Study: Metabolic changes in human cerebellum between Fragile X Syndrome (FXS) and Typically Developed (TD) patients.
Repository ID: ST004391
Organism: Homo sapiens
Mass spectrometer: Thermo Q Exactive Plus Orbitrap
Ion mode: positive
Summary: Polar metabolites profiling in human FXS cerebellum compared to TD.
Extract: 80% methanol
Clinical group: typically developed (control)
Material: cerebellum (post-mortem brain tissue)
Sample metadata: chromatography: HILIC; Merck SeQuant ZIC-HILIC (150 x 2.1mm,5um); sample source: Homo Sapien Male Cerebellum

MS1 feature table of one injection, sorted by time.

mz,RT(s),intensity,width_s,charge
222.968,501,5.9e4,14,-
113.060,501,5.1e4,20,-
284.011,501,4.8e4,9,-
239.106,501,3.8e4,13,-
128.082,501,3.7e4,12,-
398.265,501,3.4e4,16,-
230.248,501,3.2e4,9,-
186.017,502,1.0e5,17,-
232.002,502,4.7e4,12,-
708.512,502,4.5e4,12,-
441.069,502,4.4e4,12,-
157.097,502,4.0e4,20,-
134.118,502,3.0e4,10,-
329.193,504,7.0e4,10,-
301.187,504,6.2e4,19,-
163.978,504,5.5e4,14,-
175.108,504,4.7e4,13,-
484.106,504,4.1e4,13,-
122.071,504,4.1e4,22,-
333.169,505,2.2e5,19,-
169.986,505,2.2e5,20,-
185.960,505,1.1e5,19,-
116.034,505,8.5e4,16,-
230.007,505,8.3e4,17,-
265.990,505,5.3e4,12,-
241.154,505,5.3e4,28,-
161.096,505,5.1e4,90,-
366.108,505,4.8e4,23,-
171.017,505,4.7e4,9,-
114.980,505,3.3e4,17,-
610.184,505,3.0e4,9,-
335.977,505,2.6e4,6,-
155.043,507,2.1e5,10,-
576.193,507,9.6e4,22,-
313.995,507,5.8e4,13,-
201.160,507,5.6e4,15,-
251.070,507,4.9e4,17,-
360.149,507,4.0e4,12,-
758.220,507,3.8e4,22,-
177.025,508,7.0e4,9,-
128.954,508,4.2e4,9,-
234.185,508,3.6e4,10,-
206.067,508,3.5e4,9,-
180.159,508,2.8e4,6,-
117.960,510,1.2e5,33,-
314.951,510,6.3e4,16,-
159.989,510,3.6e4,20,-
388.181,510,3.5e4,6,-
213.123,510,3.5e4,9,-
140.107,510,3.3e4,7,-
198.017,511,1.4e5,35,-
160.984,511,8.4e4,42,-
666.131,511,5.8e4,13,-
112.076,511,3.8e4,15,-
250.009,511,3.3e4,9,-
160.181,511,3.0e4,10,-
234.035,512,8.6e4,9,-
104.060,512,6.7e4,7,-
104.083,512,5.0e4,7,-
150.991,512,3.2e4,13,-
178.059,512,2.9e4,12,-
264.119,514,1.5e5,12,-
82.066,514,9.2e4,19,-
298.956,514,8.2e4,13,-
265.033,514,6.8e4,6,-
163.075,514,5.2e4,10,-
420.331,514,3.8e4,13,-
124.041,514,3.4e4,20,-
70.037,514,3.1e4,6,-
156.150,514,3.1e4,16,-
489.361,514,2.7e4,9,-
208.133,514,2.2e4,12,-
202.071,515,2.5e5,12,-
105.068,515,1.7e5,13,-
150.014,515,1.7e5,7,-
79.042,515,9.7e4,13,-
445.165,515,5.9e4,15,-
142.123,515,5.1e4,30,-
209.069,515,4.9e4,9,-
759.220,515,3.0e4,12,-
228.027,517,1.5e5,15,-
146.165,517,8.2e4,40,-
168.044,517,6.0e4,9,-
202.996,517,5.0e4,12,-
249.096,517,4.8e4,10,-
235.022,517,4.1e4,6,-
115.954,517,3.8e4,19,-
380.095,518,8.3e4,13,-
331.197,518,7.9e4,6,-
802.412,518,7.4e4,17,-
307.043,518,6.3e4,6,-
802.662,518,5.9e4,16,-
331.004,518,5.8e4,6,-
267.012,518,5.2e4,6,-
186.112,518,4.7e4,28,-
330.073,520,2.6e5,10,-
148.053,520,2.2e5,13,-
364.121,520,1.3e5,17,-
216.007,520,1.3e5,13,-
214.099,520,1.1e5,52,-
263.074,520,9.9e4,12,-
172.986,520,8.9e4,14,-
207.998,520,8.6e4,14,-
128.996,520,6.8e4,13,-
261.108,520,6.6e4,12,-
206.991,520,6.5e4,7,-
170.022,520,6.2e4,14,-
233.113,520,5.4e4,10,-
279.047,520,4.7e4,10,-
210.197,520,4.3e4,67,-
167.107,520,3.2e4,17,-
346.047,521,1.5e5,9,-
309.022,521,1.4e5,12,-
244.165,521,1.2e5,22,-
279.012,521,1.0e5,10,-
388.989,521,5.9e4,17,-
175.071,521,5.8e4,9,-
152.049,521,5.3e4,6,-
205.118,521,5.1e4,10,-
191.970,521,4.3e4,6,-
197.041,521,4.0e4,15,-
373.015,523,2.4e5,13,-
140.986,523,2.2e5,41,-
333.169,523,2.0e5,12,-
170.042,523,1.6e5,10,-
148.050,523,1.3e5,9,-
375.010,523,1.1e5,11,-
260.027,523,1.0e5,13,-
186.016,523,8.8e4,9,-
212.064,523,8.5e4,12,-
317.083,523,7.2e4,10,-
490.176,523,7.2e4,10,-
453.100,523,6.9e4,6,-
311.018,523,6.5e4,12,-
421.031,523,5.7e4,9,-
173.021,523,4.5e4,7,-
359.049,523,4.3e4,9,-
381.079,524,2.3e5,19,-
89.108,524,1.6e5,49,-
419.036,524,1.4e5,10,-
286.033,524,1.1e5,11,-
329.149,524,1.0e5,10,-
212.106,524,9.4e4,11,-
342.139,524,8.7e4,26,-
195.003,524,8.5e4,9,-
150.076,524,8.3e4,6,-
190.082,524,7.1e4,10,-
441.017,524,6.9e4,10,-
449.132,524,5.7e4,11,-
172.146,524,5.3e4,12,-
236.073,524,5.0e4,25,-
72.045,524,4.9e4,94,-
239.970,524,3.9e4,9,-
156.042,524,3.0e4,10,-
131.034,525,2.3e5,11,-
201.017,525,2.1e5,10,-
431.119,525,1.4e5,9,-
427.151,525,9.6e4,11,-
252.108,525,8.5e4,11,-
246.004,525,7.1e4,13,-
203.012,525,6.8e4,11,-
164.092,525,6.2e4,13,-
91.055,525,5.7e4,93,-
450.958,525,4.9e4,6,-
124.087,525,4.7e4,6,-
166.086,525,4.6e4,26,-
239.106,525,3.7e4,13,-
180.067,525,3.6e4,13,-
292.058,527,2.3e5,14,-
125.000,527,1.9e5,13,-
399.129,527,1.8e5,10,-
85.029,527,1.3e5,13,-
421.110,527,1.3e5,7,-
98.985,527,1.0e5,17,-
131.047,527,8.2e4,11,-
566.089,527,5.6e4,9,-
297.242,527,4.9e4,25,-
225.196,527,4.6e4,58,-
226.037,527,3.8e4,9,-
185.071,528,2.0e5,13,-
220.019,528,1.4e5,16,-
399.144,528,1.0e5,19,-
387.045,528,9.8e4,10,-
283.998,528,9.5e4,11,-
305.980,528,8.3e4,17,-
114.055,528,7.9e4,14,-
134.081,528,6.0e4,22,-
140.082,528,5.7e4,73,-
427.106,528,5.7e4,6,-
189.087,528,4.2e4,9,-
684.200,528,4.2e4,11,-
173.165,528,3.1e4,16,-
116.071,530,2.1e5,19,-
115.087,530,1.9e5,13,-
389.041,530,5.2e4,10,-
155.118,530,4.2e4,22,-
389.121,530,3.5e4,7,-
105.045,530,2.9e4,55,-
158.045,531,2.6e5,11,-
218.150,531,2.0e5,17,-
